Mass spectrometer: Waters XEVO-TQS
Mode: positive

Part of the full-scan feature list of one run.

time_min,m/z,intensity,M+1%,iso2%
10.36,610.521,6.3e7,-,-
10.48,611.033,5.7e7,-,-
10.50,610.713,6.1e7,-,-
10.59,611.289,4.9e7,-,-
10.66,535.565,4.1e7,-,-
10.83,611.161,5.4e7,-,-
10.85,535.757,4.9e7,-,-
10.85,536.205,4.6e7,-,-
10.85,535.693,4.6e7,-,-
10.87,536.077,4.9e7,-,-
10.88,536.397,3.7e7,-,-
10.90,610.649,6.0e7,-,-
10.92,535.629,4.3e7,-,-
10.94,536.013,5.2e7,-,-
10.97,610.137,9.4e7,-,-
11.03,536.269,4.3e7,-,-
11.04,536.141,4.7e7,-,-
11.17,535.821,5.1e7,-,-
11.27,535.949,5.2e7,-,-
11.43,536.333,3.7e7,-,-
